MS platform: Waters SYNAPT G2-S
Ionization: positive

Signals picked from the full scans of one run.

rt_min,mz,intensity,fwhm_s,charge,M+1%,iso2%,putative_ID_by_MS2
5.48,742.193,8.6e3,21,-,-,-,
5.48,399.105,8.2e3,21,1,19,-,
5.48,823.267,7.5e3,29,1,59,-,
5.48,720.261,7.2e3,16,1,32,-,
5.48,743.225,6.9e3,21,1,41,-,
5.48,575.261,6.8e3,21,1,44,-,
5.48,767.301,6.7e3,21,1,45,-,
5.48,481.183,6.7e3,21,1,31,-,
5.48,678.125,6.5e3,29,1,51,-,
5.48,661.150,6.3e3,25,1,36,-,
5.54,126.066,1.2e4,12,-,-,-,
5.54,806.563,1.1e4,25,1,50,-,
5.60,758.564,2.2e4,21,1,47,-,
5.60,758.217,2.1e4,84,-,-,-,
5.60,316.210,1.5e4,33,1,23,-,
5.60,832.235,1.4e4,84,-,-,-,
5.60,833.235,1.2e4,80,1,84,-,
5.60,782.564,8.9e3,25,1,41,-,
5.68,160.133,4.0e4,17,1,9,-,
5.68,684.198,2.5e4,84,1,66,50,
5.68,570.279,1.9e4,21,1,32,-,
5.68,610.180,1.8e4,83,-,-,-,
5.68,101.060,1.5e4,17,-,-,-,
5.68,526.310,9.0e3,21,-,-,-,
5.68,268.262,7.2e3,92,1,19,-,
5.74,546.279,1.3e4,21,-,-,-,
5.89,341.304,8.9e4,21,1,22,3,
5.89,603.289,5.2e4,17,1,27,10,
5.89,583.321,5.1e4,17,1,28,7,
5.89,565.310,4.7e4,17,1,28,6,
5.89,639.287,2.5e4,17,1,31,14,
5.89,659.255,1.8e4,17,1,29,-,
5.89,361.272,1.6e4,26,1,24,-,
5.89,623.312,1.2e4,17,1,27,-,
5.89,621.299,1.0e4,17,1,23,-,
5.89,643.282,6.8e3,21,-,-,-,
5.89,661.269,6.4e3,21,-,-,-,
5.89,585.278,6.2e3,21,-,-,-,
5.97,207.112,2.3e4,26,1,12,-,
5.97,339.288,9.5e3,21,1,20,-,
6.03,246.169,8.8e4,24,1,13,2,
6.03,355.261,2.4e4,29,1,26,-,
6.03,304.210,1.4e4,26,-,-,-,
6.03,155.081,1.1e4,21,-,-,-,
6.03,187.096,9.7e3,24,-,-,-,
6.09,313.272,1.8e4,21,1,21,-,
6.09,351.039,1.1e4,16,-,-,-,
6.09,537.279,9.5e3,16,-,-,-,
6.09,555.290,9.3e3,16,-,-,-,
6.09,208.042,8.1e3,16,-,-,-,
6.09,313.084,8.0e3,16,-,-,-,
6.17,338.188,1.5e4,24,1,19,-,
6.17,382.177,1.1e4,24,1,22,-,
6.17,705.128,9.0e3,51,1,61,58,
6.23,779.146,7.7e3,51,1,71,66,
6.31,290.159,9.9e4,22,1,12,-,
6.31,570.279,4.9e4,17,1,28,-,
6.31,173.128,2.0e4,21,1,10,-,
6.31,608.235,1.2e4,17,-,-,-,
6.31,552.268,1.0e4,17,-,-,-,
6.31,302.195,9.0e3,26,1,16,-,
6.31,385.271,7.0e3,17,-,-,-,
6.38,526.311,1.8e4,17,-,-,-,
6.38,546.280,1.7e4,17,-,-,-,
6.38,508.301,9.6e3,17,-,-,-,
6.46,137.046,1.8e6,21,1,5,-,
6.46,341.303,9.6e4,16,1,22,-,
6.46,583.321,6.5e4,16,1,28,-,
6.46,603.289,6.2e4,16,1,29,11,
6.46,565.310,6.0e4,16,1,27,7,
6.46,119.035,4.4e4,21,1,5,-,
6.46,110.035,3.8e4,21,1,5,-,
6.46,639.286,2.3e4,16,1,29,-,
6.46,361.272,1.6e4,21,-,-,-,
6.46,659.255,1.6e4,16,1,32,-,
6.46,623.313,1.5e4,16,-,-,-,
6.46,621.299,1.1e4,16,-,-,-,
6.46,339.288,1.0e4,16,-,-,-,
6.46,643.284,1.0e4,21,-,-,-,
6.46,585.278,7.4e3,16,1,36,-,
6.46,120.019,6.3e3,17,-,-,-,
6.52,307.043,1.3e6,21,1,10,6,
6.52,291.069,2.5e5,21,1,10,1,
6.52,159.028,1.0e5,21,1,6,-,
6.52,175.001,6.8e4,21,1,6,6,
6.52,559.147,6.5e4,17,1,22,-,C20H24N8NaO10+
6.52,344.998,2.7e4,24,1,11,14,
6.52,313.272,2.5e4,17,1,20,-,
6.52,329.024,2.3e4,24,1,11,10,
6.52,537.279,1.3e4,16,-,-,-,
6.52,555.290,1.2e4,16,-,-,-,
6.52,313.050,6.4e3,21,-,-,-,
6.66,305.159,9.2e3,17,-,-,-,
6.66,288.179,8.9e3,13,-,-,-,
6.72,232.154,1.1e5,17,1,11,-,
6.72,173.080,1.2e4,17,-,-,-,
6.80,120.081,1.7e5,13,1,8,-,
6.80,103.054,2.4e4,13,-,-,-,
6.86,462.265,8.2e4,17,1,27,7,
6.86,104.107,2.0e4,17,-,-,-,
